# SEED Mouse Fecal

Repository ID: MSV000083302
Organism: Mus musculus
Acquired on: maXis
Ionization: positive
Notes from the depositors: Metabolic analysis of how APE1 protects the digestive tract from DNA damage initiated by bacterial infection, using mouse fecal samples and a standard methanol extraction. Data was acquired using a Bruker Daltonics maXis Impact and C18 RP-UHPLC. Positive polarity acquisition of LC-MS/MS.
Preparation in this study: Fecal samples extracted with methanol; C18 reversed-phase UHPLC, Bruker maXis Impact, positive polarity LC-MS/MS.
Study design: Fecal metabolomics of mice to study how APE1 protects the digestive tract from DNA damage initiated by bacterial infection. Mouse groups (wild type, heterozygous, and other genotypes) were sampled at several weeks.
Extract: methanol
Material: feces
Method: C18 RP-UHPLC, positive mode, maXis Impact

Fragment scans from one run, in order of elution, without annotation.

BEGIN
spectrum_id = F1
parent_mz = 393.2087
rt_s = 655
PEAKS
(123.0404,109)
(163.0720,59)
(165.0479,56)
(181.0813,71)
(193.0810,103)
(195.0945,56)
(205.0821,73)
(207.0961,57)
(209.0740,149)
(223.0926,75)
(265.1026,56)
(277.1403,65)
(305.2066,65)
(333.1626,71)
(335.1827,52)
(391.1999,158)
(391.2397,173)
(393.2067,999)
END

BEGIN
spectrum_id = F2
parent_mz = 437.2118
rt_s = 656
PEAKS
(121.0617,306)
(123.0395,984)
(137.0529,369)
(165.0491,332)
(179.0639,372)
(179.1018,367)
(181.0806,455)
(191.0657,326)
(193.0816,999)
(197.0732,291)
(209.0763,922)
(221.1123,303)
(223.0920,413)
(237.1072,665)
(249.1059,381)
(267.1220,335)
(435.1978,451)
(435.2700,411)
END

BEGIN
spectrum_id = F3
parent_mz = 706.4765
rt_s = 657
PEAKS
(123.0401,68)
(137.0565,31)
(158.9624,22)
(179.0669,22)
(181.0796,41)
(195.0968,34)
(197.0760,29)
(200.9510,21)
(209.0751,28)
(211.0915,25)
(221.1136,25)
(226.9485,59)
(237.1078,23)
(255.1157,27)
(311.1452,21)
(325.1562,22)
(329.1534,31)
(706.4771,999)
END

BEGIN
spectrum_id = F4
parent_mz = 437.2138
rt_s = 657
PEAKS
(121.0619,580)
(123.0405,732)
(163.0692,314)
(177.0854,351)
(179.0670,404)
(181.0818,492)
(191.0665,317)
(193.0798,888)
(195.0950,422)
(209.0772,999)
(221.1122,372)
(223.0934,671)
(235.1278,486)
(249.1046,515)
(251.0868,291)
(251.1215,473)
(435.1970,480)
(435.2375,470)
END

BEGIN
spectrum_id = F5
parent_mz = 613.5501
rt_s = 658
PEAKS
(123.0395,146)
(137.0557,98)
(181.0822,87)
(193.0807,55)
(197.0783,74)
(209.0758,79)
(221.1119,44)
(223.0916,52)
(237.1061,87)
(251.1220,64)
(253.1007,67)
(255.1193,74)
(267.1153,40)
(329.1539,56)
(611.3053,74)
(611.4115,52)
(611.5325,77)
(613.5484,999)
END

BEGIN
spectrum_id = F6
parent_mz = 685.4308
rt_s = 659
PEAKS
(123.0401,8)
(685.4308,999)
END

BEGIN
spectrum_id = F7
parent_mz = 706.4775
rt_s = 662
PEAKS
(123.0399,17)
(137.0562,15)
(158.9616,10)
(181.0805,14)
(193.0824,8)
(197.0746,18)
(200.9487,8)
(209.0751,8)
(211.0932,11)
(226.9478,35)
(237.1051,12)
(251.1245,9)
(255.1182,16)
(271.1112,9)
(329.1523,9)
(403.1891,13)
(703.4569,12)
(706.4763,999)
END

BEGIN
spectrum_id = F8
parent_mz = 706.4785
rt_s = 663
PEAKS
(123.0402,15)
(158.9616,13)
(181.0828,14)
(195.0979,15)
(197.0759,21)
(209.0798,10)
(226.9495,26)
(237.1060,11)
(251.1227,9)
(255.1187,13)
(267.1180,8)
(295.1484,8)
(329.1535,17)
(381.1860,9)
(385.1822,8)
(387.1969,12)
(704.3654,9)
(706.4771,999)
END

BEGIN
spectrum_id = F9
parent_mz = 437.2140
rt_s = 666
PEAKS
(123.0401,999)
(137.0539,297)
(162.9948,247)
(165.0499,333)
(181.0802,441)
(193.0820,499)
(207.0942,267)
(209.0751,428)
(221.1121,274)
(235.1294,357)
(237.1065,444)
(251.1232,252)
(267.1155,252)
(311.1407,303)
(435.2007,344)
(435.2271,344)
(435.2610,360)
(435.3057,247)
END

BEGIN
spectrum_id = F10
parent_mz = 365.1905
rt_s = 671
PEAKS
(90.9759,999)
(123.0400,324)
(158.9623,475)
(179.0644,184)
(181.0822,175)
(193.0807,260)
(223.0927,148)
(226.9486,151)
(235.1272,149)
(237.1086,239)
(251.1208,137)
(265.1440,131)
(305.2061,145)
(307.1484,171)
(363.1704,175)
(363.2073,171)
(363.2484,133)
(365.1906,345)
END

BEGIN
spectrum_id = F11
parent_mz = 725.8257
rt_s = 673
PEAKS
(123.0394,29)
(137.0554,17)
(179.0645,12)
(181.0820,20)
(195.0957,22)
(209.0763,16)
(211.0897,14)
(221.1114,13)
(223.0921,24)
(237.1055,27)
(253.1029,18)
(255.1176,15)
(325.1605,12)
(685.4322,106)
(686.4343,60)
(687.4321,12)
(723.9948,12)
(725.8245,999)
END

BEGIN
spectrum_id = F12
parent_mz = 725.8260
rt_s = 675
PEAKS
(123.0400,28)
(137.0555,14)
(165.0508,11)
(179.0634,10)
(181.0794,13)
(195.0976,22)
(209.0762,14)
(211.0915,10)
(223.0928,11)
(237.1083,16)
(251.1246,14)
(323.1409,10)
(329.1566,14)
(685.4314,83)
(686.4342,28)
(687.4385,11)
(724.2437,12)
(725.8249,999)
END

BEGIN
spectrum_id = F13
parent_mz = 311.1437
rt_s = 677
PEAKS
(95.0445,82)
(111.0807,74)
(123.0404,216)
(125.0184,70)
(139.0731,72)
(164.0789,94)
(165.0905,75)
(181.0811,999)
(183.0597,388)
(193.0814,108)
(195.0986,94)
(223.0940,104)
(237.1048,191)
(251.1225,176)
(253.1363,154)
(309.1302,148)
(309.1628,217)
(311.1435,220)
END

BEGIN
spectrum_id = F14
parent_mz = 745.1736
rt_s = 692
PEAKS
(123.0411,17)
(137.0569,16)
(193.0809,12)
(195.0962,15)
(197.0777,25)
(209.0767,20)
(226.9489,11)
(237.1076,11)
(255.1189,17)
(329.1542,15)
(385.1778,14)
(387.1968,11)
(741.6152,10)
(742.6388,11)
(743.4133,13)
(743.5068,13)
(743.6398,13)
(745.1738,999)
END

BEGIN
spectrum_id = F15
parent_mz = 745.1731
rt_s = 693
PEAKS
(123.0405,38)
(137.0559,18)
(181.0817,15)
(195.0953,13)
(197.0767,15)
(211.0931,12)
(226.9505,18)
(237.1089,26)
(255.1196,26)
(311.1451,13)
(325.1565,12)
(329.1567,13)
(369.1847,13)
(385.1843,12)
(742.6648,11)
(743.3816,13)
(743.6282,14)
(745.1732,999)
END

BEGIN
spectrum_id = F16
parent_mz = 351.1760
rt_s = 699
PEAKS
(123.0403,76)
(179.1039,31)
(181.0837,37)
(193.0831,44)
(209.0751,34)
(221.1132,44)
(223.0914,64)
(235.0941,36)
(235.1276,48)
(237.1084,59)
(291.1154,36)
(291.1553,50)
(293.1342,69)
(295.1510,35)
(349.1811,999)
(351.1768,121)
END

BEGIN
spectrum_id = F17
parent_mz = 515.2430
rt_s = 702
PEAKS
(121.0606,183)
(123.0407,999)
(137.0564,296)
(181.0812,402)
(193.0811,245)
(195.0977,258)
(197.0765,521)
(209.0791,203)
(211.0924,190)
(237.1082,349)
(251.1215,222)
(255.1178,414)
(256.2617,232)
(267.1188,267)
(283.2628,226)
(311.1470,185)
(325.1609,227)
(512.5027,309)
END

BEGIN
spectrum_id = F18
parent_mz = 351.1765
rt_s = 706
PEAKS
(123.0414,84)
(163.0734,51)
(179.0692,42)
(181.0811,54)
(193.0810,52)
(221.1126,87)
(223.0922,97)
(235.0942,50)
(235.1298,51)
(237.1068,66)
(265.1022,33)
(291.1202,37)
(291.1568,72)
(293.1331,89)
(295.1521,40)
(349.1818,999)
(351.1804,159)
END

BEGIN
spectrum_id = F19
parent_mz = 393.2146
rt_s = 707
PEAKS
(121.0616,386)
(123.0402,562)
(179.0660,312)
(181.0817,547)
(191.0274,396)
(193.0809,562)
(195.0985,400)
(209.0772,499)
(223.0939,416)
(235.1275,388)
(267.1173,311)
(277.1418,306)
(333.1646,322)
(333.1987,487)
(335.1859,500)
(391.2048,595)
(391.2437,999)
(391.3107,352)
END

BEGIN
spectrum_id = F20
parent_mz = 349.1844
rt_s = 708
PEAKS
(123.0403,45)
(179.0651,45)
(181.0817,24)
(193.0821,44)
(221.1160,38)
(233.1186,22)
(235.0912,26)
(235.1275,36)
(277.1432,22)
(279.1216,26)
(289.1380,28)
(291.1173,64)
(291.1497,21)
(293.1365,78)
(347.1770,59)
(347.2179,52)
(347.2545,50)
(349.1830,999)
END

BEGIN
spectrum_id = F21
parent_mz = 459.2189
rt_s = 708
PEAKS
(121.0609,170)
(123.0412,999)
(137.0576,359)
(138.0636,189)
(177.0866,138)
(181.0827,380)
(183.0632,232)
(195.0979,126)
(197.0765,382)
(209.0773,146)
(211.0925,135)
(235.1270,185)
(237.1088,242)
(253.1025,165)
(255.1199,536)
(269.1346,297)
(457.3133,157)
(459.2248,147)
END

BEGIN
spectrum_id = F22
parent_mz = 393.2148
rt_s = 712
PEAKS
(123.0402,757)
(163.0720,462)
(179.1025,464)
(181.0816,584)
(191.0663,588)
(193.0800,959)
(207.1364,399)
(209.0757,537)
(223.0918,898)
(235.1277,579)
(251.1237,420)
(279.1535,570)
(307.1835,387)
(323.1453,593)
(333.2011,750)
(335.1851,727)
(391.2019,999)
(391.2417,814)
END

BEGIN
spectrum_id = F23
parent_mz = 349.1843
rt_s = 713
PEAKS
(123.0403,70)
(163.0726,35)
(179.0680,28)
(193.0842,51)
(207.0987,23)
(209.0776,37)
(221.1132,28)
(223.0925,23)
(235.0925,32)
(237.1114,25)
(263.1606,28)
(291.1176,25)
(291.1579,43)
(293.1329,54)
(347.1753,54)
(347.2205,39)
(347.2536,34)
(349.1824,999)
END

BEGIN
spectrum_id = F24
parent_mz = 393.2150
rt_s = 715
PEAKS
(123.0415,999)
(163.0732,756)
(177.0873,418)
(179.0663,458)
(181.0824,673)
(191.0270,528)
(193.0820,497)
(195.0992,473)
(221.1144,491)
(223.0925,609)
(235.1299,423)
(237.1097,390)
(251.1244,487)
(333.2001,513)
(335.1482,484)
(335.1831,773)
(391.2073,975)
(391.2427,940)
END

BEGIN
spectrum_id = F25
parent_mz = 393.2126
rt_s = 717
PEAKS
(179.0657,62)
(179.1027,48)
(181.0808,52)
(193.0845,119)
(209.0786,70)
(221.1155,50)
(223.0926,91)
(237.1084,90)
(265.1033,52)
(277.1393,49)
(307.1472,45)
(323.1465,51)
(331.1873,47)
(333.2013,64)
(335.1826,89)
(391.1989,110)
(391.2451,193)
(393.2083,999)
END

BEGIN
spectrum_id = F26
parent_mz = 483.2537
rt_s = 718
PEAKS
(123.0407,580)
(137.0570,217)
(179.0664,248)
(181.0830,467)
(193.0833,245)
(195.0990,212)
(197.0765,198)
(209.0770,192)
(223.0921,284)
(235.1285,297)
(237.1082,488)
(253.1382,177)
(255.1166,210)
(277.1411,179)
(295.1508,320)
(351.1793,244)
(481.2611,999)
(483.2545,300)
END

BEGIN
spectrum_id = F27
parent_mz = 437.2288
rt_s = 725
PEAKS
(123.0407,124)
(179.0667,49)
(181.0824,56)
(193.0815,65)
(195.0984,38)
(207.0984,34)
(209.0757,57)
(221.1157,51)
(223.0955,39)
(233.1124,29)
(235.1324,36)
(237.1071,54)
(251.0861,30)
(251.1229,36)
(267.1214,32)
(435.1935,40)
(435.2239,71)
(437.2345,999)
END

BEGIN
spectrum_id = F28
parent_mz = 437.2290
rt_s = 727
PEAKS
(123.0411,64)
(137.0557,35)
(179.0665,28)
(179.1031,31)
(181.0827,56)
(184.8888,46)
(193.0830,49)
(209.0773,78)
(221.1150,34)
(223.0931,36)
(235.1289,27)
(249.1081,29)
(251.1246,34)
(267.1192,32)
(307.1469,29)
(435.2209,66)
(435.3061,37)
(437.2353,999)
END

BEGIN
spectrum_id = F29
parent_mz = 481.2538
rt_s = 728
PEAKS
(121.0605,33)
(123.0404,125)
(138.0637,35)
(181.0836,51)
(193.0811,42)
(195.0969,38)
(205.0832,32)
(209.0782,44)
(223.0965,47)
(235.1301,53)
(237.1079,73)
(251.1232,41)
(253.1404,36)
(293.1740,52)
(295.1534,45)
(351.1771,37)
(479.2526,92)
(481.2603,999)
END

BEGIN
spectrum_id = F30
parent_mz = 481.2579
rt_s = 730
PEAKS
(123.0407,143)
(137.0580,30)
(139.0669,26)
(163.0713,28)
(174.9552,26)
(179.0668,29)
(179.1030,33)
(181.0832,31)
(193.0827,45)
(196.0688,32)
(223.0950,52)
(237.1096,53)
(249.1083,39)
(253.1385,36)
(265.1049,29)
(295.1503,44)
(479.2470,94)
(481.2607,999)
END
